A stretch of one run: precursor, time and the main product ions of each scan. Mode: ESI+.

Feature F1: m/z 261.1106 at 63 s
#1 98.932	84
#2 109.010	14
#3 116.946	61
#4 120.040	18
#5 133.039	16
#6 134.022	13
#7 134.959	35
#8 148.077	16
#9 158.062	17
#10 160.042	18
#11 163.055	15
#12 174.061	14
#13 181.043	49
#14 181.067	22
#15 200.045	15
#16 200.992	18
#17 202.061	24
#18 216.078	16
#19 244.075	17
#20 259.095	17
#21 259.122	16
#22 261.109	100

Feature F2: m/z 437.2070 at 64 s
#1 110.030	69
#2 141.066	21
#3 147.012	5
#4 155.058	8
#5 156.044	100
#6 157.044	5
#7 163.008	30
#8 169.067	5
#9 195.060	42
#10 204.040	12
#11 211.082	55
#12 212.087	9
#13 227.091	8
#14 260.070	28
#15 261.073	6
#16 391.199	7
#17 419.196	7
#18 434.144	8
#19 434.176	9
#20 435.170	14
#21 435.208	8
#22 437.204	19

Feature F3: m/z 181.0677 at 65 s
#1 96.011	6
#2 107.020	6
#3 108.027	9
#4 109.009	4
#5 109.033	9
#6 121.037	93
#7 122.043	26
#8 124.012	45
#9 132.030	10
#10 133.038	100
#11 134.023	14
#12 134.042	8
#13 135.026	5
#14 135.055	20
#15 136.040	7
#16 137.034	5
#17 145.041	8
#18 147.033	5
#19 147.055	7
#20 163.056	5
#21 164.037	5
#22 179.091	4

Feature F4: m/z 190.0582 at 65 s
#1 80.985	4
#2 108.003	5
#3 110.018	6
#4 111.997	5
#5 115.013	4
#6 118.024	4
#7 120.042	5
#8 122.020	4
#9 132.045	5
#10 133.015	13
#11 134.023	10
#12 144.045	10
#13 145.038	5
#14 146.025	31
#15 147.033	13
#16 148.040	9
#17 160.044	8
#18 162.059	28
#19 172.044	4
#20 188.042	11
#21 188.079	6
#22 190.059	100

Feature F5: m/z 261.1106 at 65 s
#1 98.931	100
#2 116.946	62
#3 122.021	13
#4 122.045	11
#5 124.012	14
#6 133.039	15
#7 134.026	12
#8 134.959	29
#9 135.056	17
#10 144.046	12
#11 148.078	13
#12 163.005	12
#13 164.038	12
#14 174.060	11
#15 175.060	11
#16 181.043	35
#17 181.069	28
#18 187.068	12
#19 188.077	11
#20 200.081	11
#21 216.076	16
#22 261.111	91

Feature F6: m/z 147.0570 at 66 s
#1 56.911	4
#2 91.008	18
#3 92.007	5
#4 93.022	3
#5 96.000	3
#6 104.005	3
#7 105.014	13
#8 107.031	8
#9 109.010	5
#10 110.991	5
#11 117.016	8
#12 118.024	4
#13 120.039	6
#14 122.021	4
#15 131.024	35
#16 132.031	73
#17 133.015	16
#18 133.036	8
#19 133.053	6
#20 136.984	3
#21 145.041	20
#22 147.057	100

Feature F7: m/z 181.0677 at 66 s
#1 107.018	4
#2 108.026	8
#3 109.035	6
#4 110.017	4
#5 111.014	3
#6 121.037	82
#7 122.023	4
#8 122.044	24
#9 124.012	21
#10 125.032	4
#11 132.032	5
#12 133.039	100
#13 134.023	12
#14 134.043	13
#15 135.026	4
#16 135.055	22
#17 136.041	3
#18 137.037	4
#19 145.040	6
#20 150.046	3
#21 163.053	4
#22 181.068	3

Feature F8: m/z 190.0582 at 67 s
#1 80.986	4
#2 108.003	6
#3 109.009	4
#4 110.017	5
#5 117.018	4
#6 120.041	4
#7 122.021	6
#8 123.028	4
#9 133.015	9
#10 134.022	6
#11 136.002	4
#12 145.036	7
#13 146.026	27
#14 147.033	18
#15 148.040	5
#16 160.043	8
#17 161.049	4
#18 162.059	20
#19 172.043	5
#20 188.044	5
#21 188.077	5
#22 190.058	100

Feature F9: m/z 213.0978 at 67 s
#1 107.017	21
#2 108.025	19
#3 120.029	16
#4 121.027	22
#5 122.044	49
#6 123.053	85
#7 126.017	22
#8 132.920	20
#9 133.038	15
#10 134.047	29
#11 135.055	79
#12 147.056	43
#13 149.074	100
#14 150.935	26
#15 151.054	24
#16 152.058	11
#17 159.059	12
#18 165.072	12
#19 166.055	12
#20 177.071	59
#21 195.085	14
#22 213.100	11

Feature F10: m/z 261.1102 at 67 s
#1 98.932	79
#2 116.945	44
#3 121.038	17
#4 122.045	22
#5 133.039	32
#6 134.022	13
#7 134.960	41
#8 135.055	14
#9 148.040	16
#10 148.078	14
#11 152.971	13
#12 158.062	16
#13 163.054	13
#14 175.066	14
#15 181.043	26
#16 181.066	44
#17 194.990	14
#18 200.043	15
#19 200.990	23
#20 202.059	16
#21 216.076	19
#22 261.110	100

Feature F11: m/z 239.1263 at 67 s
#1 88.992	12
#2 96.036	12
#3 98.051	11
#4 98.931	100
#5 116.946	39
#6 122.022	11
#7 134.960	32
#8 135.009	34
#9 137.023	14
#10 148.038	15
#11 150.057	18
#12 152.973	17
#13 162.059	16
#14 163.008	44
#15 170.965	13
#16 176.040	13
#17 177.023	12
#18 178.054	15
#19 191.054	14
#20 192.067	21
#21 193.069	15
#22 194.974	15

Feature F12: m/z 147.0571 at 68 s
#1 79.005	5
#2 80.000	4
#3 91.009	7
#4 95.002	4
#5 103.010	5
#6 104.005	8
#7 105.002	8
#8 106.024	8
#9 108.003	3
#10 117.017	10
#11 118.024	8
#12 119.017	4
#13 120.041	12
#14 122.019	5
#15 131.022	41
#16 132.031	77
#17 133.016	15
#18 134.884	3
#19 140.977	3
#20 145.042	7
#21 147.057	100

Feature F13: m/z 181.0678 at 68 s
#1 80.001	4
#2 93.000	3
#3 107.018	5
#4 108.002	3
#5 108.026	8
#6 109.034	7
#7 120.029	4
#8 121.037	74
#9 122.044	28
#10 124.012	7
#11 125.032	4
#12 132.031	4
#13 133.039	100
#14 134.021	7
#15 134.043	5
#16 135.054	18
#17 145.040	5
#18 147.031	3
#19 150.046	4
#20 151.054	4
#21 163.054	3
#22 181.070	3

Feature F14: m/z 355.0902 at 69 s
#1 116.993	4
#2 135.007	16
#3 144.993	12
#4 163.007	100
#5 164.011	7
#6 165.021	3

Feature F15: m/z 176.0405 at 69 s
#1 80.001	11
#2 80.985	15
#3 96.000	17
#4 98.930	13
#5 107.030	16
#6 108.002	23
#7 118.025	7
#8 126.016	13
#9 130.027	25
#10 131.035	22
#11 132.041	12
#12 133.015	41
#13 134.021	9
#14 144.046	32
#15 146.025	14
#16 146.061	15
#17 147.034	8
#18 148.041	35
#19 159.034	7
#20 173.051	10
#21 174.061	100
#22 176.041	30

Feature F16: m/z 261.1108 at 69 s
#1 91.009	13
#2 98.931	79
#3 116.946	53
#4 121.037	24
#5 122.023	18
#6 122.046	14
#7 133.038	21
#8 134.022	13
#9 134.960	32
#10 135.055	24
#11 148.078	16
#12 158.063	13
#13 163.057	17
#14 174.059	15
#15 175.056	15
#16 176.075	13
#17 181.067	53
#18 202.059	27
#19 203.057	16
#20 216.076	15
#21 217.074	13
#22 261.110	100

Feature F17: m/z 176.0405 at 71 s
#1 80.001	11
#2 80.985	17
#3 96.000	22
#4 98.932	10
#5 107.030	16
#6 108.003	25
#7 117.017	8
#8 120.041	10
#9 126.017	12
#10 130.028	20
#11 131.035	27
#12 132.042	14
#13 133.015	51
#14 134.023	12
#15 144.045	38
#16 146.025	17
#17 146.062	14
#18 148.041	27
#19 159.036	9
#20 173.054	8
#21 174.062	100
#22 176.041	28

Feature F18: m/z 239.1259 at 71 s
#1 83.997	19
#2 88.992	17
#3 96.000	18
#4 96.036	20
#5 98.052	23
#6 98.932	100
#7 116.946	42
#8 116.992	17
#9 124.072	20
#10 134.960	29
#11 135.007	40
#12 136.040	22
#13 144.996	16
#14 152.953	15
#15 152.973	23
#16 160.044	15
#17 163.008	57
#18 164.039	20
#19 170.966	16
#20 177.023	22
#21 188.978	17
#22 192.070	18

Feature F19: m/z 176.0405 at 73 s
#1 80.000	9
#2 80.984	22
#3 96.000	29
#4 98.931	18
#5 107.030	18
#6 108.002	19
#7 116.946	8
#8 120.043	9
#9 125.008	11
#10 126.016	10
#11 130.028	18
#12 131.035	25
#13 132.040	20
#14 133.015	68
#15 144.045	43
#16 146.026	22
#17 146.061	15
#18 148.041	33
#19 159.034	8
#20 173.051	10
#21 174.061	100
#22 176.040	29

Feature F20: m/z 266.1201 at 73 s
#1 96.000	9
#2 116.993	4
#3 123.005	3
#4 124.001	4
#5 134.023	4
#6 135.008	17
#7 136.006	4
#8 144.993	17
#9 148.041	4
#10 162.057	4
#11 163.007	100
#12 164.010	8
#13 164.040	3
#14 190.060	3
#15 206.053	3
#16 207.039	98
#17 208.042	13
#18 220.116	3
#19 221.105	8
#20 264.105	6
#21 264.138	5
#22 266.121	4

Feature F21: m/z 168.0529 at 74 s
#1 79.004	8
#2 80.984	8
#3 94.020	12
#4 95.004	74
#5 108.002	14
#6 110.016	11
#7 121.037	18
#8 122.021	30
#9 122.054	8
#10 123.029	12
#11 124.036	58
#12 125.004	17
#13 134.023	9
#14 136.039	8
#15 138.018	20
#16 138.054	9
#17 140.036	17
#18 148.041	100
#19 149.048	10
#20 152.035	9
#21 166.054	29
#22 166.092	20

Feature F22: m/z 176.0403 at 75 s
#1 80.985	13
#2 95.999	16
#3 98.932	11
#4 107.031	16
#5 108.003	13
#6 125.008	7
#7 126.017	10
#8 130.027	16
#9 131.036	19
#10 132.043	11
#11 133.015	53
#12 134.022	10
#13 144.045	29
#14 145.049	5
#15 146.026	13
#16 146.060	15
#17 148.041	21
#18 159.036	10
#19 160.042	10
#20 173.054	7
#21 174.061	100
#22 176.040	23

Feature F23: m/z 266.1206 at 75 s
#1 95.999	8
#2 116.993	6
#3 120.041	4
#4 123.007	3
#5 124.001	4
#6 134.023	3
#7 135.007	18
#8 136.004	3
#9 136.038	3
#10 144.993	18
#11 148.041	3
#12 162.061	3
#13 163.007	100
#14 164.011	7
#15 176.041	4
#16 190.059	4
#17 207.039	95
#18 208.043	11
#19 218.095	3
#20 221.105	5
#21 264.100	4
#22 264.145	3

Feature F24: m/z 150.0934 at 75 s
#1 80.001	27
#2 80.987	25
#3 92.005	28
#4 93.012	20
#5 106.021	29
#6 107.031	100
#7 108.037	29
#8 110.019	23
#9 117.016	25
#10 120.005	51
#11 120.040	57
#12 121.045	23
#13 122.022	92
#14 132.045	36
#15 133.015	43
#16 133.043	22
#17 134.023	67
#18 135.069	24
#19 137.046	34
#20 148.041	54
#21 148.076	24
#22 150.093	51

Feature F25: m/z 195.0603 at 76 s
#1 83.012	7
#2 108.998	3
#3 110.030	23
#4 123.004	15
#5 138.030	100
#6 139.033	7
#7 195.060	27

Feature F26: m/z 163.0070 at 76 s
#1 88.992	100
#2 93.012	11
#3 95.004	10
#4 106.021	28
#5 108.003	8
#6 108.038	8
#7 116.993	25
#8 118.024	10
#9 120.015	23
#10 122.021	23
#11 123.029	8
#12 133.039	9
#13 134.023	18
#14 135.007	41
#15 136.040	22
#16 143.025	10
#17 144.018	8
#18 146.025	22
#19 147.032	13
#20 148.043	24
#21 149.050	15
#22 161.036	9

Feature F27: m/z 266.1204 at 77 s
#1 88.991	3
#2 95.999	8
#3 116.993	8
#4 120.040	3
#5 122.022	3
#6 134.024	3
#7 135.008	20
#8 136.037	3
#9 144.994	15
#10 148.046	3
#11 152.038	2
#12 163.007	94
#13 164.010	10
#14 190.057	3
#15 204.041	3
#16 204.075	2
#17 207.040	100
#18 208.044	13
#19 221.105	8
#20 264.105	4
#21 264.139	5
#22 266.120	3

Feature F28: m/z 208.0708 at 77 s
#1 96.000	33
#2 107.030	11
#3 118.025	12
#4 122.022	14
#5 132.044	18
#6 133.015	13
#7 134.023	33
#8 136.041	14
#9 144.045	18
#10 146.025	27
#11 147.031	12
#12 148.005	11
#13 148.041	27
#14 159.036	46
#15 160.044	100
#16 162.059	20
#17 163.009	13
#18 164.075	13
#19 172.044	13
#20 190.058	60
#21 206.057	15
#22 206.091	11

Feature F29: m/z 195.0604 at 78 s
#1 83.013	6
#2 108.998	4
#3 110.030	23
#4 123.004	13
#5 138.030	100
#6 139.033	6
#7 195.061	28

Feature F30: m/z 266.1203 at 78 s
#1 96.000	6
#2 116.993	4
#3 123.003	3
#4 123.999	3
#5 135.007	13
#6 136.008	3
#7 136.040	2
#8 144.994	13
#9 150.058	2
#10 162.058	3
#11 163.007	100
#12 164.011	8
#13 176.042	4
#14 190.058	4
#15 191.065	2
#16 207.039	87
#17 208.043	11
#18 220.072	3
#19 221.104	6
#20 264.107	5
#21 264.144	3
#22 266.123	4

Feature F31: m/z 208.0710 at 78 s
#1 95.999	52
#2 107.031	22
#3 117.018	22
#4 134.023	27
#5 135.008	19
#6 146.025	32
#7 147.031	19
#8 148.005	29
#9 148.041	33
#10 150.055	27
#11 159.036	74
#12 160.043	100
#13 162.023	19
#14 162.059	35
#15 163.029	20
#16 164.076	20
#17 172.045	21
#18 188.042	24
#19 190.059	76
#20 206.054	19
#21 206.091	34
#22 208.071	27

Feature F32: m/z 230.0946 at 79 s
#1 122.021	8
#2 131.035	3
#3 134.024	3
#4 144.044	6
#5 146.061	5
#6 154.031	4
#7 157.056	3
#8 158.063	5
#9 168.049	3
#10 172.043	8
#11 184.045	6
#12 185.079	4
#13 186.063	5
#14 187.066	4
#15 188.043	4
#16 200.043	29
#17 201.048	6
#18 214.062	5
#19 215.069	100
#20 216.073	16
#21 228.079	9
#22 230.095	71

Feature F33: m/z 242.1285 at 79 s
#1 83.996	57
#2 86.050	32
#3 98.053	24
#4 98.932	35
#5 108.002	100
#6 109.011	14
#7 116.944	18
#8 122.021	27
#9 123.005	76
#10 126.016	15
#11 129.026	17
#12 134.960	13
#13 135.007	12
#14 149.027	15
#15 163.009	13
#16 164.039	16
#17 166.055	14
#18 197.103	26
#19 198.066	15
#20 200.987	21
#21 226.062	13
#22 240.136	28

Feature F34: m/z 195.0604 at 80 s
#1 83.013	6
#2 108.998	3
#3 110.029	21
#4 123.004	13
#5 138.030	100
#6 139.033	5
#7 195.060	28

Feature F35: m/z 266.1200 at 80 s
#1 88.993	2
#2 96.000	7
#3 116.993	7
#4 124.002	2
#5 135.007	15
#6 136.008	3
#7 144.993	15
#8 148.041	2
#9 163.007	100
#10 164.010	13
#11 164.041	2
#12 176.042	2
#13 190.058	2
#14 204.039	4
#15 207.039	100
#16 208.042	7
#17 221.104	5
#18 264.105	3
#19 264.137	4
#20 266.120	5

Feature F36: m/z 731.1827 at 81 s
#1 163.007	40
#2 164.010	6
#3 165.021	3
#4 195.060	7
#5 215.027	2
#6 359.063	3
#7 374.064	4
#8 377.074	100
#9 378.078	20
#10 379.086	11
#11 411.053	3
#12 429.064	2
#13 567.103	2
#14 585.121	3
#15 731.185	3

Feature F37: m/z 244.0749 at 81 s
#1 83.997	9
#2 98.051	11
#3 108.002	71
#4 109.010	10
#5 116.992	9
#6 122.020	18
#7 123.004	53
#8 126.017	11
#9 134.024	13
#10 135.007	18
#11 136.038	9
#12 137.029	12
#13 163.007	24
#14 164.037	10
#15 168.052	13
#16 185.966	9
#17 186.062	10
#18 200.049	14
#19 226.060	11
#20 228.080	14
#21 242.095	13
#22 244.076	100

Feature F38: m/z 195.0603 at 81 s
#1 83.013	6
#2 108.998	4
#3 110.030	25
#4 123.004	15
#5 138.030	100
#6 139.033	7
#7 195.060	29

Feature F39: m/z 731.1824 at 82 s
#1 163.007	41
#2 164.011	6
#3 165.022	2
#4 195.060	5
#5 215.028	4
#6 359.061	2
#7 374.068	4
#8 377.074	100
#9 378.077	19
#10 379.089	11
#11 411.053	2
#12 567.099	2
#13 585.110	2
#14 731.185	2

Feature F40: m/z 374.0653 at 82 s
#1 111.002	2
#2 123.005	5
#3 135.007	9
#4 144.994	6
#5 163.007	100
#6 164.011	8
#7 165.022	11
#8 181.020	2
#9 195.059	9
#10 215.027	2
#11 230.995	2
#12 249.008	3
#13 257.015	2
#14 267.021	3
#15 273.007	4
#16 359.058	3
#17 372.134	5
#18 372.166	3

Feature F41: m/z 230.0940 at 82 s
#1 95.003	5
#2 104.007	5
#3 122.021	29
#4 131.036	5
#5 132.043	6
#6 134.023	12
#7 144.047	7
#8 146.061	5
#9 151.028	7
#10 152.037	8
#11 157.051	6
#12 158.064	6
#13 172.045	9
#14 186.063	8
#15 187.068	5
#16 188.043	12
#17 200.044	39
#18 214.062	7
#19 215.069	100
#20 216.074	14
#21 228.079	5
#22 230.095	65

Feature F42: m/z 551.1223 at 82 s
#1 163.007	44
#2 164.010	5
#3 195.061	100
#4 196.063	11

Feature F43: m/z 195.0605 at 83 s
#1 83.013	7
#2 108.998	4
#3 110.030	22
#4 123.004	13
#5 138.030	100
#6 139.033	6
#7 195.060	29

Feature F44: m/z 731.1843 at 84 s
#1 163.007	39
#2 164.010	6
#3 195.061	3
#4 215.028	4
#5 359.061	3
#6 374.066	4
#7 377.074	100
#8 378.078	20
#9 379.086	8
#10 411.052	3
#11 429.059	3
#12 585.109	4

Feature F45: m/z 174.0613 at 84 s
#1 80.985	6
#2 96.000	24
#3 103.011	5
#4 106.022	4
#5 107.031	13
#6 108.002	6
#7 117.018	7
#8 118.025	4
#9 125.009	6
#10 130.027	11
#11 131.034	18
#12 132.042	12
#13 133.016	9
#14 134.024	5
#15 144.045	37
#16 145.044	6
#17 146.025	4
#18 146.062	9
#19 148.042	8
#20 159.036	9
#21 160.030	5
#22 174.061	100

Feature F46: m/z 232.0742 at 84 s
#1 95.004	5
#2 122.021	24
#3 132.042	5
#4 132.922	5
#5 134.024	10
#6 138.019	5
#7 144.046	8
#8 151.030	10
#9 152.037	6
#10 160.043	5
#11 172.044	6
#12 186.061	6
#13 188.043	19
#14 188.076	6
#15 189.047	5
#16 200.044	23
#17 204.076	5
#18 214.061	5
#19 215.070	63
#20 216.074	10
#21 230.095	39
#22 232.074	100

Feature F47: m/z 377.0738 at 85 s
#1 123.005	10
#2 135.008	26
#3 138.028	11
#4 142.967	8
#5 144.993	17
#6 152.044	5
#7 163.007	100
#8 164.010	17
#9 165.018	7
#10 195.060	51
#11 196.063	9
#12 197.014	9
#13 215.028	7
#14 230.997	7
#15 243.080	6
#16 244.073	6
#17 254.998	6
#18 257.014	6
#19 273.010	13
#20 374.152	9
#21 375.145	8
#22 377.073	52

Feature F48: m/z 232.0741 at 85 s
#1 95.004	5
#2 107.028	4
#3 122.021	20
#4 134.023	7
#5 138.019	8
#6 144.046	8
#7 151.028	14
#8 172.044	7
#9 175.033	4
#10 186.063	7
#11 188.042	26
#12 188.078	8
#13 189.049	6
#14 200.043	19
#15 204.075	7
#16 214.061	7
#17 215.069	56
#18 216.041	4
#19 216.071	8
#20 230.057	4
#21 230.094	33
#22 232.074	100

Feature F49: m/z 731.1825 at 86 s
#1 163.007	35
#2 164.010	5
#3 195.061	3
#4 215.028	3
#5 359.063	2
#6 374.067	3
#7 377.074	100
#8 378.078	19
#9 379.085	7
#10 411.050	2
#11 429.065	2
#12 585.111	3

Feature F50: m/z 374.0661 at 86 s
#1 116.992	3
#2 123.005	4
#3 135.008	9
#4 144.993	9
#5 163.007	100
#6 164.011	12
#7 165.023	7
#8 195.060	5
#9 215.026	2
#10 230.994	3
#11 249.009	3
#12 273.009	4
#13 372.138	4

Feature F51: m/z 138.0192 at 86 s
#1 65.981	3
#2 68.000	5
#3 75.967	4
#4 77.985	4
#5 81.004	3
#6 91.010	3
#7 93.013	6
#8 93.983	24
#9 94.021	12
#10 94.963	5
#11 96.000	66
#12 97.002	6
#13 107.028	3
#14 109.010	7
#15 111.998	58
#16 113.001	4
#17 120.006	100
#18 121.009	12
#19 122.019	3
#20 123.029	7
#21 136.037	8
#22 138.020	18

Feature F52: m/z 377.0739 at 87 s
#1 86.049	8
#2 116.994	7
#3 123.005	11
#4 135.006	37
#5 136.024	7
#6 144.993	22
#7 163.007	100
#8 164.011	8
#9 165.022	8
#10 184.992	10
#11 195.060	66
#12 196.062	14
#13 197.016	8
#14 215.027	20
#15 243.078	9
#16 244.076	6
#17 254.996	7
#18 257.008	7
#19 273.008	15
#20 359.058	7
#21 375.165	10
#22 377.074	39

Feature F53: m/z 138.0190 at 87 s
#1 75.967	3
#2 77.985	4
#3 80.001	3
#4 92.005	3
#5 93.984	20
#6 94.019	6
#7 96.000	47
#8 108.039	3
#9 110.017	2
#10 111.998	37
#11 113.003	3
#12 120.005	100
#13 121.007	8
#14 122.022	3
#15 123.029	11
#16 124.025	4
#17 136.038	5
#18 138.018	14

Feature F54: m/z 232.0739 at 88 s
#1 95.004	7
#2 122.020	24
#3 134.022	3
#4 138.018	11
#5 144.045	6
#6 151.029	17
#7 152.035	4
#8 160.044	4
#9 172.044	6
#10 186.062	8
#11 188.042	21
#12 188.081	6
#13 189.049	5
#14 200.045	15
#15 204.076	7
#16 214.061	4
#17 215.069	41
#18 216.040	3
#19 216.074	7
#20 230.060	4
#21 230.095	24
#22 232.074	100

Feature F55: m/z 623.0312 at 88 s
#1 163.007	13
#2 289.925	5
#3 331.941	6
#4 351.948	5
#5 353.946	4
#6 393.961	13
#7 413.969	12
#8 415.962	12
#9 455.981	13
#10 475.988	15
#11 477.984	26
#12 540.003	78
#13 541.005	9
#14 558.014	28
#15 623.031	100

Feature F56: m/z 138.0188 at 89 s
#1 64.987	2
#2 77.983	2
#3 80.001	5
#4 92.005	2
#5 93.984	15
#6 94.021	3
#7 94.970	4
#8 95.999	44
#9 97.003	3
#10 109.008	3
#11 110.019	3
#12 111.998	35
#13 113.001	2
#14 120.005	100
#15 121.007	9
#16 123.028	9
#17 124.027	3
#18 136.039	6
#19 138.019	15

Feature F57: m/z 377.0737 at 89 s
#1 116.992	14
#2 123.005	9
#3 124.952	6
#4 135.008	34
#5 136.038	6
#6 144.992	11
#7 163.007	100
#8 164.011	20
#9 195.060	42
#10 197.013	8
#11 197.104	7
#12 215.028	11
#13 236.984	7
#14 243.079	9
#15 244.080	6
#16 249.005	7
#17 257.016	6
#18 267.021	8
#19 273.008	22
#20 359.063	9
#21 375.149	14
#22 377.075	51

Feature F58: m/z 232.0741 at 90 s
#1 95.004	8
#2 122.021	15
#3 134.024	6
#4 138.019	9
#5 144.045	6
#6 146.025	3
#7 151.029	13
#8 160.044	4
#9 172.045	8
#10 173.051	3
#11 174.060	4
#12 175.033	4
#13 186.063	4
#14 188.042	28
#15 188.077	4
#16 189.049	7
#17 200.044	12
#18 204.074	5
#19 215.069	34
#20 216.074	8
#21 230.096	24
#22 232.074	100

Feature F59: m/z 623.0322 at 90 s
#1 163.007	13
#2 287.930	4
#3 291.921	4
#4 331.939	6
#5 351.945	5
#6 353.944	5
#7 393.960	14
#8 413.968	12
#9 415.964	11
#10 455.980	17
#11 457.979	5
#12 475.989	19
#13 477.984	27
#14 478.979	4
#15 540.003	81
#16 541.006	9
#17 558.014	32
#18 559.020	5
#19 623.033	100

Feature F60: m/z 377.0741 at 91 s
#1 116.993	7
#2 123.006	8
#3 124.950	5
#4 135.008	23
#5 136.009	6
#6 138.024	6
#7 142.967	5
#8 144.994	15
#9 163.007	100
#10 164.011	25
#11 165.022	6
#12 184.991	5
#13 188.979	6
#14 195.060	51
#15 197.015	6
#16 215.029	15
#17 243.078	11
#18 249.005	7
#19 255.000	7
#20 273.009	15
#21 359.062	8
#22 377.074	42

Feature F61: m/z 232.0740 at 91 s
#1 95.003	5
#2 107.029	3
#3 122.021	7
#4 134.024	9
#5 138.018	6
#6 144.046	8
#7 151.029	15
#8 160.042	3
#9 172.045	5
#10 175.034	3
#11 186.062	5
#12 188.042	18
#13 188.080	5
#14 189.050	5
#15 200.044	10
#16 204.077	3
#17 214.061	3
#18 215.069	29
#19 216.040	4
#20 216.074	4
#21 230.095	16
#22 232.074	100

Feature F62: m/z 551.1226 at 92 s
#1 163.007	51
#2 164.011	5
#3 195.060	100
#4 196.063	11
#5 429.063	3

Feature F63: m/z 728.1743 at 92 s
#1 163.007	76
#2 164.011	8
#3 195.060	2
#4 355.090	19
#5 356.095	3
#6 374.065	8
#7 375.070	2
#8 377.074	100
#9 378.077	12
#10 585.111	5

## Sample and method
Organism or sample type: Pseudomonas fluorescens
MS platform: impact HD
Preparation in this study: Extraction with 50% methanol-water; UPLC with Kinetex 1.7 um C18 column (50x2.1 mm); Bruker Maxis Impact Q-TOF, ESI positive mode, MS/MS.
Run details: extract: 50% methanol in water; material: ground coffee culture extract; time: day 4
Data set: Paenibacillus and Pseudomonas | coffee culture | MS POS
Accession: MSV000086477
